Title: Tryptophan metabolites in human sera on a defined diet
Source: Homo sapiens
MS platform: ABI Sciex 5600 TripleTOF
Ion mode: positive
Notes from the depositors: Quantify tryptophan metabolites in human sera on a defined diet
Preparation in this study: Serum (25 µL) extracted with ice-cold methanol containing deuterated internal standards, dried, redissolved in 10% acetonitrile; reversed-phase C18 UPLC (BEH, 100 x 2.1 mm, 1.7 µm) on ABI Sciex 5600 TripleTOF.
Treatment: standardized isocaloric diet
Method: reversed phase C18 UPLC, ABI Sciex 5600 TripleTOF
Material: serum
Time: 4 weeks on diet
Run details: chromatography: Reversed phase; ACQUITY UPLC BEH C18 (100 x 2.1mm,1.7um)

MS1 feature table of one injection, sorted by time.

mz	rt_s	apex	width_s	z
263.263	1026	9.7e1	23	-
251.228	1026	9.4e1	14	-
242.310	1026	8.5e1	21	-
373.315	1026	8.4e1	16	-
409.333	1026	5.6e1	14	-
245.250	1026	4.8e1	18	-
167.050	1028	3.2e2	23	-
416.326	1028	1.6e2	32	-
283.294	1028	1.5e2	18	-
367.339	1028	1.2e2	32	-
432.449	1028	1.1e2	14	-
277.245	1028	7.6e1	21	-
151.126	1028	4.8e1	23	-
309.312	1030	3.5e2	23	1
150.041	1030	1.6e2	23	-
226.204	1030	1.0e2	16	-
235.194	1030	9.0e1	14	-
227.224	1030	7.9e1	30	-
241.279	1030	7.8e1	23	-
407.393	1030	6.8e1	21	-
306.195	1030	6.1e1	21	-
303.260	1030	6.0e1	18	-
350.294	1030	5.6e1	18	-
372.406	1030	4.7e1	25	-
171.158	1030	4.5e1	18	-
178.175	1030	4.4e1	18	-
61.011	1030	4.4e1	12	-
487.411	1033	2.8e2	11	-
497.402	1033	1.1e2	12	-
445.417	1033	1.1e2	32	-
463.345	1033	9.5e1	14	-
351.219	1033	5.3e1	14	-
375.332	1035	2.0e2	9	-
313.309	1035	1.5e2	9	-
54.036	1035	1.1e2	28	-
435.402	1035	8.3e1	18	-
84.966	1035	7.7e1	57	-
464.354	1035	7.0e1	21	-
295.182	1035	6.6e1	39	-
420.796	1035	5.8e1	18	-
206.109	1035	5.6e1	18	-
465.413	1037	1.4e2	28	-
311.330	1037	1.3e2	34	-
403.325	1037	7.2e1	23	-
220.202	1037	6.3e1	80	-
477.416	1037	5.6e1	21	-
354.377	1040	6.0e2	9	-
299.172	1040	3.7e2	18	-
351.290	1040	2.9e2	7	-
390.818	1040	1.7e2	32	-
405.380	1040	1.1e2	25	-
298.342	1040	9.6e1	16	-
393.258	1040	9.0e1	23	-
423.819	1040	7.6e1	21	-
420.302	1040	7.1e1	18	-
229.167	1040	5.4e1	18	-
349.324	1040	5.4e1	18	-
158.169	1040	4.9e1	23	-
410.810	1042	4.3e2	48	-
337.205	1042	3.1e2	25	-
412.824	1042	2.7e2	21	1
363.342	1042	2.2e2	18	-
475.429	1042	1.8e2	18	-
339.202	1042	1.7e2	21	-
439.391	1042	1.4e2	11	-
310.344	1042	1.2e2	44	-
293.171	1042	1.1e2	25	-
412.352	1042	1.0e2	23	-
416.829	1042	9.1e1	32	-
255.221	1042	8.1e1	16	-
439.339	1042	5.3e1	23	-
429.371	1044	4.0e2	11	-
469.369	1044	2.9e2	14	-
391.379	1044	2.4e2	48	-
223.190	1044	1.1e2	25	-
400.314	1044	8.3e1	62	-
401.389	1044	8.3e1	39	-
419.798	1044	8.0e1	25	-
74.064	1044	5.9e1	41	-
96.968	1044	5.2e1	37	-
123.091	1044	4.6e1	37	-
198.205	1044	3.8e1	12	-
236.193	1047	1.5e2	16	-
445.423	1047	1.3e2	21	-
482.367	1047	8.6e1	14	-
179.123	1047	5.0e1	28	-
339.222	1047	4.2e1	14	-
270.307	1049	7.5e2	11	1
304.295	1049	6.4e2	12	-
281.420	1049	5.8e2	12	-
247.268	1049	5.3e2	14	1
311.272	1049	4.8e2	9	-
376.362	1049	3.4e2	16	-
373.255	1049	3.2e2	9	-
491.426	1049	2.0e2	28	-
306.287	1049	9.7e1	18	-
92.043	1049	7.0e1	62	-
57.056	1049	6.6e1	25	-
102.099	1049	4.2e1	18	-
97.072	1049	3.7e1	18	-
495.388	1051	5.3e2	14	1
427.295	1051	2.5e2	11	-
455.385	1051	2.4e2	16	-
355.380	1051	1.6e2	14	-
292.293	1051	1.5e2	14	-
326.417	1051	5.1e1	30	-
467.426	1053	3.6e2	9	-
489.410	1053	3.3e2	14	-
185.171	1053	2.8e2	9	-
214.201	1053	2.6e2	18	-
311.185	1053	2.5e2	9	-
199.189	1053	2.4e2	14	-
95.092	1053	2.4e2	12	-
149.146	1053	2.2e2	16	-
163.164	1053	1.9e2	14	-
167.159	1053	1.9e2	9	-
153.142	1053	1.8e2	9	-
352.218	1053	1.7e2	9	-
385.376	1053	1.7e2	34	-
157.137	1053	1.6e2	9	-
139.123	1053	1.4e2	18	-
135.129	1053	1.4e2	18	-
181.176	1053	1.4e2	14	-
125.107	1053	1.3e2	16	-
143.119	1053	1.3e2	9	-
137.144	1053	1.2e2	18	-
189.182	1053	1.1e2	11	-
123.127	1053	1.1e2	16	-
195.194	1053	1.1e2	16	-
121.111	1053	9.4e1	18	-
355.150	1053	8.7e1	23	-
161.149	1053	8.1e1	23	-
115.085	1053	6.9e1	14	-
193.142	1053	6.8e1	64	-
197.173	1053	6.6e1	32	-
164.160	1053	6.5e1	74	-
118.132	1053	5.7e1	46	-
195.157	1053	5.2e1	14	-
394.339	1056	4.9e2	14	-
489.416	1056	3.1e2	16	-
475.439	1056	1.2e2	9	-
487.353	1056	7.2e1	11	-
394.335	1058	2.2e2	21	-
415.323	1058	1.4e2	16	-
313.179	1058	1.4e2	34	-
393.375	1058	1.2e2	16	-
497.389	1058	1.2e2	16	-
354.340	1058	1.2e2	14	-
171.116	1058	9.0e1	46	-
435.395	1058	8.5e1	14	-
253.206	1058	4.8e1	14	-
478.386	1060	6.9e2	23	1
319.230	1060	5.0e2	11	-
391.376	1060	4.2e2	28	-
305.191	1060	3.7e2	9	-
430.430	1060	3.7e2	16	-
357.342	1060	3.5e2	9	-
441.347	1060	3.3e2	18	1
217.126	1060	3.2e2	37	-
300.178	1060	2.9e2	9	-
264.296	1060	2.4e2	11	-
433.382	1060	2.4e2	11	-
402.824	1060	2.2e2	11	-
303.251	1060	1.9e2	9	-
383.338	1060	1.9e2	37	-
351.284	1060	1.9e2	21	-
425.325	1060	1.9e2	14	-
279.121	1060	1.8e2	14	-
450.420	1060	1.8e2	21	-
473.400	1060	1.7e2	23	-
323.182	1060	1.6e2	11	-
167.086	1060	1.6e2	83	-
391.820	1060	1.5e2	28	-
341.342	1060	1.5e2	18	-
406.801	1060	1.4e2	18	-
349.223	1060	1.4e2	28	-
367.343	1060	1.4e2	32	-
309.238	1060	1.3e2	21	-
115.973	1060	1.2e2	25	-
301.176	1060	1.2e2	34	-
257.203	1060	1.1e2	32	-
249.210	1060	1.1e2	23	-
226.204	1060	1.1e2	32	-
157.098	1060	1.1e2	9	-
485.372	1060	1.0e2	18	-
339.381	1060	9.6e1	14	-
378.872	1060	8.8e1	14	-
143.972	1060	8.6e1	46	-
445.372	1060	8.2e1	25	-
425.363	1060	8.0e1	23	-
310.342	1060	8.0e1	14	-
405.377	1060	7.8e1	76	-
268.134	1060	7.4e1	37	-
97.108	1060	4.9e1	34	-
339.201	1063	1.5e2	23	-
416.326	1063	1.4e2	18	-
365.308	1063	9.9e1	18	-
338.207	1063	7.5e1	41	-
99.976	1063	7.1e1	60	-
273.196	1063	6.6e1	16	-
271.218	1063	5.0e1	16	-
313.308	1065	4.7e2	11	-
429.370	1065	4.2e2	11	1
331.322	1065	3.6e2	11	-
420.367	1065	1.1e2	34	-
404.834	1067	9.1e1	18	-
315.212	1067	8.0e1	83	-
469.363	1067	6.8e1	18	-
194.137	1067	6.6e1	14	-
392.378	1067	6.6e1	14	-
158.976	1067	5.2e1	18	-
52.009	1067	4.4e1	18	-
275.192	1067	4.1e1	28	-
304.295	1070	3.5e2	12	-
269.276	1070	8.7e1	16	-
188.073	1070	6.7e1	18	-
309.198	1070	3.5e1	23	-
336.364	1072	7.5e2	9	-
395.409	1072	1.5e2	14	-
212.222	1072	1.2e2	7	-
379.363	1072	1.2e2	16	-
251.152	1072	6.6e1	11	-
425.833	1072	6.2e1	32	-
429.304	1072	5.4e1	32	-
111.126	1072	3.6e1	18	-
265.281	1074	7.0e2	18	1
247.268	1074	3.0e2	14	-
427.298	1074	2.1e2	12	-
390.819	1074	2.0e2	25	-
341.337	1074	9.8e1	51	-
339.330	1074	8.8e1	14	-
408.794	1074	8.2e1	23	-
353.341	1076	9.6e1	30	-
249.208	1076	9.0e1	9	-
153.104	1076	6.0e1	18	-
399.352	1076	5.4e1	21	-
179.124	1076	5.2e1	46	-
325.200	1076	4.6e1	16	-
81.075	1076	4.5e1	18	-
221.175	1079	3.2e2	14	-
269.255	1079	3.1e2	7	-
235.193	1079	2.6e2	16	-
349.250	1079	2.5e2	9	-
364.399	1079	2.4e2	9	-
277.246	1079	7.5e1	25	-
403.320	1079	5.7e1	9	-
379.201	1081	4.3e2	9	-
223.191	1081	1.4e2	14	-
181.140	1081	8.6e1	25	-
163.162	1081	4.8e1	28	-
443.393	1083	1.1e2	32	-
433.412	1083	7.5e1	34	-
214.201	1086	6.1e2	14	-
385.371	1086	1.9e2	23	-
212.186	1086	1.8e2	14	-
475.437	1086	1.5e2	16	-
195.157	1086	8.5e1	16	-
215.147	1086	6.0e1	46	-
393.373	1086	4.7e1	14	-
129.064	1086	3.5e1	18	-
394.338	1088	4.0e2	9	-
230.199	1088	2.8e2	11	-
447.388	1088	2.3e2	51	1
491.434	1088	1.7e2	16	-
351.290	1088	9.8e1	18	-
373.310	1088	9.3e1	28	-
300.176	1088	8.2e1	51	-
231.198	1088	8.2e1	18	-
445.418	1088	7.6e1	28	-
408.302	1088	7.3e1	23	-
280.186	1088	5.7e1	12	-
342.817	1088	4.7e1	18	-
54.036	1090	1.3e2	9	-
436.393	1090	1.0e2	21	-
496.473	1090	1.0e2	23	-
136.074	1090	9.5e1	41	-
239.261	1090	8.7e1	67	-
339.386	1090	8.3e1	21	-
234.117	1090	5.1e1	23	-
367.374	1093	3.7e2	7	-
380.295	1093	3.5e2	21	2
315.292	1093	3.3e2	12	-
415.324	1093	2.8e2	18	-
400.810	1093	2.5e2	18	2
479.392	1093	2.5e2	14	-
395.377	1093	2.4e2	18	-
391.377	1093	2.2e2	62	-
279.264	1093	1.8e2	14	-
381.292	1093	1.5e2	14	2
378.793	1093	1.3e2	16	-
345.331	1093	1.3e2	28	-
356.335	1093	1.1e2	21	-
367.414	1093	1.1e2	11	-
414.370	1093	9.3e1	18	-
464.366	1093	8.4e1	11	-
363.821	1093	7.4e1	16	-
255.222	1093	6.2e1	32	-
310.342	1093	5.7e1	14	-
307.187	1093	5.7e1	12	-
308.329	1095	3.9e2	9	-
457.407	1095	2.3e2	23	-
383.834	1095	1.1e2	25	2
309.239	1095	5.4e1	14	-
355.329	1095	4.8e1	16	-
442.359	1097	6.8e1	16	-
319.298	1099	7.4e2	18	1
352.332	1099	4.4e2	32	2
342.241	1099	2.7e2	28	-
381.296	1099	1.5e2	30	2
311.180	1099	6.3e1	28	-
385.389	1104	3.4e2	9	-
341.197	1104	7.8e1	14	-
242.311	1104	7.5e1	23	-
337.205	1106	7.7e2	12	1
211.190	1106	7.4e2	14	-
366.414	1106	6.9e2	34	-
225.207	1106	6.7e2	12	-
197.173	1106	6.7e2	11	-
325.248	1106	6.1e2	14	1
193.177	1106	5.9e2	11	-
179.160	1106	5.9e2	12	-
185.171	1106	5.6e2	14	-
207.195	1106	4.9e2	14	-
339.328	1106	4.7e2	9	-
111.125	1106	4.6e2	11	-
183.156	1106	4.6e2	9	-
125.142	1106	4.6e2	12	-
139.160	1106	4.4e2	9	-
199.189	1106	4.2e2	14	-
171.154	1106	4.0e2	9	-
165.143	1106	3.8e2	14	-
322.300	1106	3.5e2	18	2
169.138	1106	3.3e2	12	-
221.249	1106	3.2e2	11	-
97.108	1106	3.2e2	9	-
319.230	1106	3.1e2	12	-
157.137	1106	3.1e2	11	-
175.164	1106	3.0e2	7	-
153.177	1106	2.9e2	7	-
189.182	1106	2.8e2	14	-
167.159	1106	2.7e2	11	-
181.176	1106	2.5e2	14	-
163.163	1106	2.3e2	7	-
151.125	1106	2.2e2	14	-
179.196	1106	2.1e2	14	-
153.141	1106	2.0e2	14	-
393.248	1106	1.9e2	9	1
143.119	1106	1.9e2	9	-
147.129	1106	1.8e2	16	-
155.121	1106	1.6e2	14	-
95.092	1106	1.6e2	12	-
135.129	1106	1.5e2	14	-
91.061	1106	1.4e2	16	-
334.198	1106	1.3e2	9	-
167.194	1106	1.3e2	12	-
83.091	1106	1.3e2	14	-
451.434	1106	1.2e2	60	-
137.108	1106	1.2e2	9	-
139.123	1106	1.1e2	14	-
123.126	1106	1.1e2	14	-
197.209	1106	1.1e2	9	-
81.075	1106	8.7e1	14	-
105.078	1106	7.3e1	14	-
295.182	1106	7.1e1	37	-
224.194	1106	7.1e1	11	-
217.217	1106	7.0e1	14	-
371.144	1106	5.7e1	14	-
303.260	1109	5.6e2	9	-
239.225	1109	1.9e2	9	-
109.110	1109	1.7e2	16	-
121.111	1109	1.4e2	18	-
119.096	1109	1.1e2	9	-
137.144	1109	1.1e2	14	-
125.105	1109	9.9e1	16	-
315.793	1109	6.4e1	37	-
301.273	1109	5.8e1	16	-
445.384	1109	5.5e1	16	-
448.442	1111	5.9e1	18	-
367.304	1111	3.6e1	23	-
367.419	1113	1.8e2	41	-
236.262	1113	6.8e1	18	-
51.013	1113	6.4e1	51	-
213.130	1113	3.9e1	18	-
282.309	1116	3.2e2	11	-
313.287	1116	2.0e2	11	-
477.454	1116	9.2e1	23	-
495.469	1116	8.8e1	11	-
301.179	1116	7.3e1	18	-
368.418	1116	7.2e1	23	-
229.165	1116	5.3e1	14	-
367.342	1118	8.3e1	11	-
327.116	1118	6.9e1	28	-
496.467	1118	6.6e1	28	-
402.307	1118	6.4e1	14	-
279.125	1118	5.4e1	32	-
52.009	1118	4.7e1	41	-
102.099	1118	4.6e1	32	-
457.405	1120	2.1e2	9	-
467.427	1120	1.4e2	18	-
487.416	1120	1.4e2	37	-
